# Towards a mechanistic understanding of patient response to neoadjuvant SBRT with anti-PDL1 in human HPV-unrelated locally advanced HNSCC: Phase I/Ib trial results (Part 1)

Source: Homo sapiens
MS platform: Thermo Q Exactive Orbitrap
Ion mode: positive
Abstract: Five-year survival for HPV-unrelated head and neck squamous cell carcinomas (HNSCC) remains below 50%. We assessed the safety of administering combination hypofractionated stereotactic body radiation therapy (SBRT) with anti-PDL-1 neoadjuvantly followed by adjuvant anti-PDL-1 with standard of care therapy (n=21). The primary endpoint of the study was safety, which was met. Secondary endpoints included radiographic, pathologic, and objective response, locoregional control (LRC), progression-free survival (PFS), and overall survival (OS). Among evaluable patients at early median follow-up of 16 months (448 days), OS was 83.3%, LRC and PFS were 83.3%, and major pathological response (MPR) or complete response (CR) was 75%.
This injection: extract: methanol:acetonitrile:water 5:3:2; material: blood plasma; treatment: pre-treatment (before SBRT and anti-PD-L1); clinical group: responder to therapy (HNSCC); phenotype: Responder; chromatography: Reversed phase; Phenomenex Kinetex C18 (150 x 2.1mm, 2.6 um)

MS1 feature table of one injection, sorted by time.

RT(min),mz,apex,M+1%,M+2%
1.29,140.982,2.0e4,-,-
1.29,120.024,2.8e5,-,-
1.29,171.993,2.6e5,-,-
1.29,171.035,1.2e5,-,-
1.29,122.020,7.1e4,-,-
1.29,115.965,6.8e4,-,-
1.29,140.071,5.9e4,-,-
1.29,156.966,5.4e4,-,-
1.29,207.986,2.1e4,-,-
1.30,98.513,1.8e5,-,-
1.30,200.972,1.4e5,-,-
1.30,70.014,1.2e5,-,-
1.30,130.967,1.1e5,-,-
1.30,480.157,1.1e5,-,-
1.30,434.170,1.0e5,-,-
1.30,102.971,7.1e4,-,-
1.30,120.981,5.0e4,-,-
1.30,299.079,4.7e4,-,-
1.30,192.066,3.9e4,-,-
1.30,154.967,3.1e4,-,-
1.30,658.225,2.9e4,-,-
1.30,730.245,2.5e4,-,-
1.30,224.128,2.5e4,-,-
1.30,335.119,2.3e4,-,-
1.30,205.119,2.3e4,-,-
1.31,279.159,2.7e5,-,-
1.31,186.956,2.6e5,-,-
1.31,150.014,7.8e4,-,-
1.31,332.119,5.0e4,-,-
1.31,110.009,4.3e4,-,-
1.31,185.023,3.8e4,-,-
1.31,667.177,3.1e4,-,-
1.31,200.201,3.0e4,-,-
1.31,180.066,2.8e4,-,-
1.31,150.078,2.5e4,-,-
1.31,171.077,2.3e4,-,-
1.31,109.029,2.2e4,-,-
1.31,611.165,2.2e4,-,-
1.31,143.082,2.2e4,-,-
1.31,127.967,2.0e4,-,-
1.31,284.267,2.0e4,-,-
1.31,176.014,1.5e5,-,-
1.31,227.983,7.2e4,-,-
1.31,87.056,4.7e4,-,-
1.31,204.967,4.0e4,-,-
1.31,185.154,3.1e4,-,-
1.31,129.091,3.1e4,-,-
1.31,174.113,2.9e4,-,-
1.31,158.118,2.6e4,-,-
1.31,130.159,2.6e4,-,-
1.31,389.973,2.6e4,-,-
1.31,161.970,2.4e4,-,-
1.31,91.055,2.4e4,-,-
1.31,184.097,2.2e4,-,-
1.31,166.050,2.2e4,-,-
1.31,300.290,2.0e4,-,-
1.32,176.972,2.1e5,-,-
1.32,156.042,8.8e4,-,-
1.32,91.028,8.5e4,-,-
1.32,159.969,8.3e4,-,-
1.32,110.522,2.8e4,-,-
1.32,139.087,2.7e4,-,-
1.32,205.107,2.4e4,-,-
1.32,250.039,2.4e4,-,-
1.32,363.036,2.0e4,-,-
1.33,236.939,2.4e4,-,-
1.33,163.112,2.3e4,-,-
1.34,594.158,2.7e4,-,-
1.34,482.154,2.6e4,-,-
1.35,75.056,1.7e5,-,-
1.35,100.033,5.2e4,-,-
1.35,71.030,2.9e4,-,-
1.35,211.169,2.6e4,-,-
1.35,159.065,2.5e4,-,-
1.35,213.149,2.4e4,-,-
1.35,97.065,2.3e4,-,-
1.35,130.017,2.2e4,-,-
1.35,227.164,2.2e4,-,-
1.36,88.024,2.7e5,-,-
1.36,389.112,1.8e5,30,-
1.36,128.020,1.4e5,-,-
1.36,131.974,9.1e4,-,-
1.36,360.151,5.5e4,-,-
1.36,111.092,4.7e4,-,-
1.36,253.216,2.8e4,-,-
1.36,197.117,2.4e4,-,-
1.36,118.035,2.2e4,-,-
1.36,179.107,2.2e4,-,-
1.36,211.133,2.2e4,-,-
1.36,595.136,2.1e4,-,-
1.36,133.975,2.1e4,-,-
1.37,148.977,1.6e5,-,-
1.37,225.043,5.4e4,-,-
1.37,83.038,4.0e4,-,-
1.37,411.094,2.4e4,-,-
1.37,166.943,3.0e4,-,-
1.37,125.003,2.6e4,-,-
1.37,116.972,2.0e4,-,-
1.39,539.146,2.5e4,-,-
1.39,284.266,2.0e4,-,-
1.39,167.056,1.7e5,-,-
1.40,113.108,2.4e4,-,-
1.40,85.085,2.3e4,-,-
1.40,193.122,1.9e4,-,-
1.42,140.982,2.5e4,-,-
1.42,187.133,2.4e4,-,-
1.42,178.087,2.2e4,-,-
1.42,241.180,2.2e4,-,-
1.42,227.164,2.1e4,-,-
1.42,112.967,2.0e4,-,-
1.43,105.092,2.5e4,-,-
1.43,163.112,2.0e4,-,-
1.45,612.163,3.3e4,-,-
1.45,510.186,3.1e4,-,-
1.45,374.098,3.0e4,-,-
1.45,181.988,2.8e4,-,-
1.45,135.946,2.7e4,-,-
1.45,109.065,2.5e4,-,-
1.46,159.965,2.5e4,-,-
1.46,159.065,2.4e4,-,-
1.46,129.103,2.0e4,-,-
1.46,182.058,1.9e4,-,-
1.46,70.041,1.9e4,-,-
1.48,331.284,2.7e4,-,-
1.48,165.091,2.5e4,-,-
1.48,107.071,2.2e4,-,-
1.48,109.029,2.1e4,-,-
1.50,153.091,6.7e4,-,-
1.50,315.093,5.2e4,-,-
1.50,98.014,3.0e4,-,-
1.50,150.078,2.6e4,-,-
1.50,168.123,2.1e4,-,-
1.51,139.982,2.7e5,-,-
1.51,221.051,1.1e5,-,-
1.51,162.998,6.0e4,-,-
1.51,190.993,4.2e4,-,-
1.51,167.977,4.0e4,-,-
1.51,173.117,3.7e4,-,-
1.51,150.027,3.5e4,-,-
1.51,325.977,3.0e4,-,-
1.51,221.117,2.6e4,-,-
1.51,131.071,2.4e4,-,-
1.51,184.097,2.3e4,-,-
1.51,129.018,2.3e4,-,-
1.51,201.148,2.2e4,-,-
1.51,137.071,2.0e4,-,-
1.51,116.967,2.3e4,-,-
1.51,71.050,2.1e4,-,-
1.52,138.986,2.7e4,-,-
1.52,256.060,2.6e4,-,-
1.52,227.022,2.4e4,-,-
1.52,269.107,2.3e4,-,-
1.52,125.043,2.1e4,-,-
1.52,267.268,2.0e4,-,-
1.52,158.986,1.9e4,-,-
1.53,323.981,1.0e5,-,-
1.53,276.004,5.2e4,-,-
1.53,297.020,5.0e4,-,-
1.53,261.039,4.7e4,-,-
1.53,69.034,3.2e4,-,-
1.53,216.048,2.9e4,-,-
1.53,684.203,2.8e4,-,-
1.53,213.149,2.7e4,-,-
1.53,613.165,2.2e4,-,-
1.53,118.035,2.1e4,-,-
1.54,306.014,4.8e4,-,-
1.54,237.221,3.4e4,-,-
1.54,544.071,2.8e4,-,-
1.54,172.170,2.6e4,-,-
1.54,133.101,2.1e4,-,-
1.54,281.051,4.5e4,-,-
1.54,391.284,4.4e4,-,-
1.54,178.413,2.5e4,-,-
1.54,167.082,2.3e4,-,-
1.56,109.077,2.3e4,-,-
1.56,71.050,2.2e4,-,-
1.57,171.077,2.2e4,-,-
1.57,117.960,2.0e4,-,-
1.58,187.000,2.1e5,-,-
1.58,257.074,2.1e5,-,-
1.58,244.014,1.0e5,-,-
1.58,140.995,8.2e4,-,-
1.58,81.071,4.6e4,-,-
1.58,309.986,4.1e4,-,-
1.58,208.982,2.7e4,-,-
1.58,281.248,2.5e4,-,-
1.58,131.070,2.4e4,-,-
1.58,221.117,2.3e4,-,-
1.58,215.043,3.8e4,-,-
1.58,199.133,3.0e4,-,-
1.58,158.118,2.4e4,-,-
1.59,183.138,4.2e4,-,-
1.59,141.066,3.7e4,-,-
1.59,113.024,3.4e4,-,-
1.59,205.118,2.6e4,-,-
1.59,147.056,5.2e4,-,-
1.59,135.117,3.4e4,-,-
1.60,151.075,4.6e4,-,-
1.60,85.085,2.4e4,-,-
1.61,289.007,3.8e4,-,-
